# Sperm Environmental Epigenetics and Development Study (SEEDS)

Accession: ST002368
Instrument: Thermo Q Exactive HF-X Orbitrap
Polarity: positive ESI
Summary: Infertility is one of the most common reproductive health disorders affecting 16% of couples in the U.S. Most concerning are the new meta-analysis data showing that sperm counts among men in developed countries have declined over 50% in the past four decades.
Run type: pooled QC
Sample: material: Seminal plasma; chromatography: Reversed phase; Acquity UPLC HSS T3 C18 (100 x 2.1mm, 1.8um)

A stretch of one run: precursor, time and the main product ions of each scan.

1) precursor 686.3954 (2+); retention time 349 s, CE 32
[110.071, 146];[129.102, 672];[130.050, 82];[147.077, 148];[156.077, 62];[186.125, 71];[215.138, 76];[216.099, 56];[240.136, 93];[243.133, 54];[260.161, 59];[371.230, 57];[484.313, 100];[565.333, 77];[613.361, 76];[686.396, 1000];[789.415, 91];[888.476, 68]

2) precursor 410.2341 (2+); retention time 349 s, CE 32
[84.044, 64];[84.081, 446];[110.071, 139];[129.102, 290];[130.087, 97];[136.076, 180];[147.113, 84];[167.093, 33];[195.085, 57];[240.136, 35];[281.149, 59];[401.231, 44];[410.236, 1000];[442.269, 77];[460.281, 171];[461.282, 44];[527.290, 43];[545.295, 47]

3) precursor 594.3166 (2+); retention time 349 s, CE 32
[84.045, 534];[84.081, 218];[101.071, 372];[110.071, 932];[120.081, 1000];[121.084, 215];[126.055, 398];[129.102, 300];[154.050, 307];[171.076, 242];[189.087, 867];[190.090, 171];[216.098, 200];[217.080, 625];[235.119, 204];[708.340, 349];[781.876, 808];[782.370, 294]

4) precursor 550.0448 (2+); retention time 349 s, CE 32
[84.044, 274];[84.081, 161];[86.097, 649];[110.072, 1000];[116.071, 149];[129.102, 215];[130.050, 338];[147.077, 394];[156.076, 128];[161.092, 305];[173.130, 106];[187.108, 115];[189.086, 200];[209.102, 121];[284.136, 187];[306.155, 101];[452.228, 231];[468.752, 103]

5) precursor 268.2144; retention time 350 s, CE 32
[58.065, 734];[84.081, 1000];[112.112, 979];[156.144, 555];[222.109, 358];[268.215, 686]

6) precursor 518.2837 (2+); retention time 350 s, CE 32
[72.081, 343];[84.045, 494];[84.081, 360];[86.096, 970];[88.039, 164];[101.071, 204];[110.072, 1000];[111.074, 104];[129.102, 475];[136.076, 203];[156.077, 637];[185.164, 115];[201.124, 599];[202.128, 142];[551.801, 103];[585.822, 134];[590.081, 103];[638.347, 100]

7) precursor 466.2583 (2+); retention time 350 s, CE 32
[72.081, 292];[74.060, 350];[84.045, 181];[86.096, 158];[102.055, 171];[129.102, 385];[140.071, 341];[147.113, 170];[168.066, 213];[185.092, 173];[203.103, 1000];[215.139, 182];[231.098, 757];[243.135, 238];[261.156, 388];[360.225, 267];[459.293, 167];[701.419, 433]

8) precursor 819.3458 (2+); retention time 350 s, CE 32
[129.102, 111];[130.049, 66];[147.077, 78];[187.071, 61];[195.085, 38];[204.098, 40];[256.145, 57];[557.740, 34];[605.288, 35];[633.279, 62];[661.275, 58];[676.327, 61];[699.306, 39];[810.835, 34];[819.341, 1000];[847.341, 36];[962.366, 57];[977.423, 47]

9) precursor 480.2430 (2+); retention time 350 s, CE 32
[72.081, 559];[84.045, 153];[84.081, 456];[86.096, 174];[88.039, 188];[110.072, 278];[127.087, 155];[129.102, 317];[141.102, 213];[169.098, 193];[186.124, 1000];[187.105, 168];[214.119, 348];[457.771, 211];[462.258, 141];[532.274, 415];[647.302, 208];[746.371, 431]

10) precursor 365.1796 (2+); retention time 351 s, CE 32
[70.029, 168];[70.065, 1000];[86.096, 40];[112.086, 53];[229.154, 222];[255.108, 39];[272.135, 47];[291.121, 78];[299.630, 123];[342.177, 106];[386.175, 49];[387.163, 110];[456.185, 56];[473.209, 67];[484.182, 98];[501.206, 311];[502.207, 46];[615.307, 42]

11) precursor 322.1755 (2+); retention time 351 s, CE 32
[50.483, 78];[98.021, 109];[110.072, 823];[156.077, 716];[185.095, 135];[218.869, 95];[247.104, 336];[275.126, 621];[293.132, 140];[302.785, 91];[304.165, 1000];[304.666, 419];[313.172, 628];[313.671, 317];[315.196, 106];[558.032, 95]

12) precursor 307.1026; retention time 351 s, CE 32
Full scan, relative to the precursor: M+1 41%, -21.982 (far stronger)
[72.914, 16];[85.028, 60];[149.067, 37];[158.019, 51];[160.035, 42];[216.049, 325];[260.897, 16];[302.778, 17];[307.103, 1000]
